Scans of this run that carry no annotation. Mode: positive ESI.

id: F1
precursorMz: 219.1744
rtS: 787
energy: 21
91.985 = 2%
125.164 = 2%
199.898 = 2%
202.089 = 4%
219.174 = 100%

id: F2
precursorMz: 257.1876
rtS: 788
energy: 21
50.971 = 1%
71.071 = 1%
195.013 = 2%
196.005 = 2%
257.187 = 100%

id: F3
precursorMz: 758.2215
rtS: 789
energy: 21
108.108 = 3%
116.035 = 3%
149.045 = 4%
184.073 = 6%
221.084 = 5%
225.043 = 3%
238.793 = 3%
239.095 = 5%
281.051 = 15%
299.062 = 25%
316.904 = 3%
323.305 = 3%
341.018 = 7%
344.975 = 4%
355.071 = 15%
359.029 = 14%
415.036 = 7%
429.088 = 10%
454.373 = 3%
475.005 = 4%
503.108 = 13%
516.753 = 4%
758.221 = 100%

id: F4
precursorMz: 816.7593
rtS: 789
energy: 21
87.944 = 18%
100.878 = 20%
107.852 = 19%
153.140 = 26%
154.159 = 61%
184.073 = 42%
203.085 = 95%
203.206 = 22%
232.797 = 21%
235.998 = 19%
314.957 = 23%
401.942 = 22%
631.560 = 21%
816.758 = 100%

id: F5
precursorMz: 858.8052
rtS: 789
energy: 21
102.128 = 100%
124.847 = 4%
185.166 = 4%
461.193 = 4%
568.713 = 4%
596.494 = 4%
858.803 = 6%

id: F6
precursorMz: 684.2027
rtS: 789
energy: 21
102.128 = 5%
137.141 = 4%
221.084 = 8%
225.043 = 6%
235.912 = 4%
239.095 = 4%
256.737 = 4%
281.051 = 6%
299.061 = 8%
325.270 = 4%
341.018 = 15%
355.070 = 18%
359.029 = 25%
429.089 = 33%
581.178 = 4%
612.402 = 4%
684.203 = 100%

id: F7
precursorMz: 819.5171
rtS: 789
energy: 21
112.880 = 47%
114.993 = 55%
156.175 = 100%
254.838 = 51%
281.884 = 49%
434.268 = 55%

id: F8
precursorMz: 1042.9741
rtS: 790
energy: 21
267.246 = 5%
419.717 = 6%
747.243 = 5%
1042.974 = 100%

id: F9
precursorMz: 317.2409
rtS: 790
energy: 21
92.901 = 10%
99.908 = 9%
102.128 = 100%
102.953 = 8%
119.058 = 9%
128.096 = 10%
300.912 = 10%
305.900 = 9%

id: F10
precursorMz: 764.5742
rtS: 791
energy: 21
102.128 = 100%
607.391 = 1%
663.455 = 1%
764.574 = 35%

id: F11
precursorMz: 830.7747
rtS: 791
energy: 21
168.175 = 94%
196.875 = 63%
309.180 = 69%
569.673 = 69%
830.773 = 100%

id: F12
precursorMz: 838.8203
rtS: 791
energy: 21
158.964 = 38%
347.919 = 10%
430.914 = 19%
463.842 = 10%
495.865 = 10%
537.526 = 17%
551.502 = 11%
565.555 = 100%
819.725 = 12%

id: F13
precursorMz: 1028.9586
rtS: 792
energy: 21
129.686 = 8%
136.528 = 8%
193.080 = 9%
859.869 = 8%
1028.953 = 100%

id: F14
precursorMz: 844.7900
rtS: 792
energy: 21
96.643 = 10%
125.296 = 10%
445.319 = 10%
604.348 = 12%
844.782 = 100%

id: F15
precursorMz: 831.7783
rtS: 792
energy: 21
221.085 = 18%
299.062 = 38%
302.004 = 15%
321.993 = 14%
355.070 = 100%
415.035 = 18%
429.085 = 18%
448.084 = 15%
528.810 = 16%
534.872 = 15%
581.085 = 14%
664.019 = 15%

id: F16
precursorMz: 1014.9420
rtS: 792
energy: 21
108.144 = 7%
126.852 = 7%
194.010 = 7%
380.725 = 6%
416.433 = 6%
502.144 = 7%
690.353 = 7%
1014.953 = 100%

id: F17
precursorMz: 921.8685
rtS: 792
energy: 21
97.052 = 19%
98.903 = 18%
102.128 = 100%
226.238 = 16%
244.016 = 19%
295.114 = 22%
411.836 = 17%

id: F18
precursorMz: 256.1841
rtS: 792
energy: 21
88.076 = 1%
125.107 = 1%
194.009 = 5%
256.184 = 100%

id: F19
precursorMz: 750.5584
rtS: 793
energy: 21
88.112 = 100%
551.330 = 1%
607.391 = 2%
750.558 = 57%

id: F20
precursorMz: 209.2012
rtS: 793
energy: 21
149.023 = 4%
167.034 = 1%
209.201 = 100%

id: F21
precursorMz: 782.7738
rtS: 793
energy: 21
91.045 = 25%
102.128 = 100%
106.881 = 33%
122.849 = 28%
184.074 = 44%
462.416 = 25%
553.652 = 29%
694.246 = 29%
735.634 = 29%

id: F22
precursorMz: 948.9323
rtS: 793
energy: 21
102.128 = 100%
141.896 = 5%
147.193 = 5%
307.758 = 4%
352.071 = 4%
397.442 = 4%
596.459 = 5%
815.050 = 6%

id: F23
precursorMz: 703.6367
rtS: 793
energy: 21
77.893 = 5%
158.964 = 9%
184.074 = 9%
335.290 = 8%
393.913 = 5%
447.744 = 5%
571.435 = 6%
588.511 = 5%
703.636 = 100%

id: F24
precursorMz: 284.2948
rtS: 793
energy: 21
284.056 = 1%
284.295 = 100%

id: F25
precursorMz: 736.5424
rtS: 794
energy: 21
92.924 = 3%
92.928 = 3%
128.830 = 3%
269.008 = 3%
495.267 = 7%
551.327 = 6%
607.391 = 18%
636.854 = 3%
663.451 = 14%
723.180 = 3%
736.542 = 100%

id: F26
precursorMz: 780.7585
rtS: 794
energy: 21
93.999 = 27%
118.123 = 100%
119.886 = 25%
333.731 = 34%
641.921 = 30%
653.102 = 28%
780.754 = 45%

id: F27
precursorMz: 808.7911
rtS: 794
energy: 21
102.128 = 100%
203.254 = 3%
317.161 = 3%
367.131 = 3%
470.358 = 3%
600.475 = 3%
729.375 = 3%
752.693 = 3%

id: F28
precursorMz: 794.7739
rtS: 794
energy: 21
88.112 = 100%
100.980 = 6%
170.871 = 6%
238.183 = 7%
283.068 = 7%
307.894 = 9%
371.693 = 6%
400.268 = 6%
485.297 = 6%
547.775 = 7%
714.756 = 6%

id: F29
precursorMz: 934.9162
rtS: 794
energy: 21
100.026 = 38%
102.128 = 100%
106.913 = 40%
443.676 = 42%

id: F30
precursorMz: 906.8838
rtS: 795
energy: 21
125.028 = 20%
149.045 = 26%
210.989 = 20%
223.978 = 20%
225.044 = 28%
355.070 = 58%
356.072 = 22%
359.028 = 36%
429.090 = 39%
605.550 = 100%
607.565 = 32%
633.580 = 30%
670.493 = 20%

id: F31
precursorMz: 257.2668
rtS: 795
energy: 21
51.059 = 1%
63.993 = 1%
89.079 = 1%
109.008 = 1%
118.856 = 1%
126.112 = 1%
195.013 = 2%
196.005 = 1%
204.178 = 1%
257.267 = 100%

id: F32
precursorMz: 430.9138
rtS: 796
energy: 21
60.081 = 8%
64.977 = 12%
122.895 = 3%
158.964 = 100%
267.867 = 4%
311.296 = 4%
430.914 = 20%

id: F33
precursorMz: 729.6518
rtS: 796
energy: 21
88.112 = 90%
94.882 = 73%
134.166 = 67%
167.925 = 84%
184.074 = 100%
362.310 = 100%
384.812 = 80%
423.901 = 70%
530.704 = 77%
662.008 = 78%
717.244 = 91%

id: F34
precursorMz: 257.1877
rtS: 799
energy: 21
88.076 = 1%
193.969 = 1%
195.013 = 4%
243.076 = 1%
257.188 = 100%

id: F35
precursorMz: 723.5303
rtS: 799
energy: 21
118.136 = 4%
155.994 = 4%
184.035 = 5%
189.903 = 5%
260.772 = 5%
361.893 = 5%
369.351 = 5%
496.266 = 7%
551.129 = 5%
552.330 = 14%
607.389 = 6%
608.394 = 26%
624.748 = 8%
629.177 = 5%
664.458 = 30%
723.532 = 100%

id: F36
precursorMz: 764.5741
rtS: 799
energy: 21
102.128 = 100%
663.455 = 1%
764.574 = 36%

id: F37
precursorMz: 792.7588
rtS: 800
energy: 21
106.079 = 31%
120.977 = 29%
130.084 = 39%
250.951 = 34%
377.839 = 34%
502.135 = 35%
744.419 = 31%
792.759 = 100%

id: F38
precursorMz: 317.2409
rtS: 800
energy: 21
51.485 = 8%
55.674 = 11%
58.573 = 10%
59.136 = 9%
63.536 = 9%
65.563 = 10%
80.575 = 9%
102.128 = 100%
103.356 = 10%
187.517 = 10%
228.519 = 9%

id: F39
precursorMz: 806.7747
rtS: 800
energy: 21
112.004 = 46%
142.159 = 54%
200.157 = 53%
402.912 = 47%
414.269 = 100%
419.204 = 48%
466.405 = 48%
652.659 = 48%
658.526 = 57%
761.766 = 52%

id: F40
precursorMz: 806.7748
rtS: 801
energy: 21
97.861 = 86%
194.878 = 76%
228.920 = 79%
261.301 = 81%
358.732 = 75%
418.831 = 76%
482.864 = 100%
598.476 = 77%

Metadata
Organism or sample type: Homo sapiens; human cytomegalovirus
Instrument: Thermo Orbitrap Exploris 240
Preparation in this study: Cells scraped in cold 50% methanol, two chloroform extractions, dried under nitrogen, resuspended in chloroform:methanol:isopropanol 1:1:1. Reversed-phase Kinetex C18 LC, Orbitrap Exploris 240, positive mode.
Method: positive mode, reversed phase C18
Time: 72 hours post infection
Material: cultured primary fibroblast cells
Strain: primary human foreskin fibroblasts (HFF)
Treatment: HCMV infection with vehicle (water)
Data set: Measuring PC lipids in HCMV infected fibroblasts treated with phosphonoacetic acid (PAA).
